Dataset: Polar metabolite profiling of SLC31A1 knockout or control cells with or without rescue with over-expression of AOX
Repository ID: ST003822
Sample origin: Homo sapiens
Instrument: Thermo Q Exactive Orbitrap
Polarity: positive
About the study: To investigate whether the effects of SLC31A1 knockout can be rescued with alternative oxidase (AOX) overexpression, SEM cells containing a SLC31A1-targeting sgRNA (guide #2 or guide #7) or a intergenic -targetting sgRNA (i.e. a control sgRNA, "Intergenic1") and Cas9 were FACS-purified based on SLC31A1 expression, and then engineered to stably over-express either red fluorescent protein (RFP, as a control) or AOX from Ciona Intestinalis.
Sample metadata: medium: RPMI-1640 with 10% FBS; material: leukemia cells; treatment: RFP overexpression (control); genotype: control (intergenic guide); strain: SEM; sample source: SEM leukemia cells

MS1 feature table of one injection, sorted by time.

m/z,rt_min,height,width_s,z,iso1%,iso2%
323.107,11.32,4.6e4,18,-,-,-
556.148,11.32,4.4e4,119,-,-,-
267.119,11.32,4.3e4,29,-,-,-
236.124,11.32,4.1e4,18,-,-,-
444.078,11.32,4.1e4,12,-,-,-
276.118,11.32,3.7e4,17,-,-,-
431.092,11.32,3.7e4,20,-,-,-
493.059,11.32,3.6e4,25,-,-,-
425.093,11.32,3.5e4,72,-,-,-
430.119,11.32,3.5e4,44,-,-,-
216.050,11.32,3.4e4,25,-,-,-
368.081,11.32,3.2e4,63,-,-,-
352.123,11.32,2.9e4,11,-,-,-
507.097,11.35,1.4e5,17,-,-,-
383.092,11.35,1.4e5,41,-,-,-
369.053,11.35,1.1e5,25,-,-,-
438.095,11.35,7.6e4,31,-,-,-
303.032,11.35,4.5e4,11,-,-,-
374.091,11.35,4.3e4,58,-,-,-
618.147,11.35,3.7e4,15,-,-,-
485.090,11.35,3.2e4,75,-,-,-
184.100,11.35,3.0e4,47,-,-,-
344.107,11.35,2.9e4,9,-,-,-
189.040,11.35,2.6e4,12,-,-,-
242.642,11.37,2.7e5,15,2,27,-
472.129,11.37,2.5e5,123,1,20,-
477.084,11.37,2.1e5,47,1,19,-
247.045,11.37,1.0e5,17,-,-,-
706.221,11.37,9.1e4,20,-,-,-
420.085,11.37,6.3e4,47,-,-,-
422.091,11.37,4.6e4,55,-,-,-
386.080,11.37,4.6e4,17,-,-,-
740.007,11.37,3.6e4,9,-,-,-
988.310,11.37,3.6e4,9,-,-,-
328.087,11.40,1.2e5,21,-,-,-
521.113,11.40,6.0e4,67,-,-,-
282.082,11.40,4.2e4,18,-,-,-
446.093,11.40,3.7e4,9,-,-,-
190.035,11.40,3.5e4,51,-,-,-
498.109,11.40,2.9e4,18,-,-,-
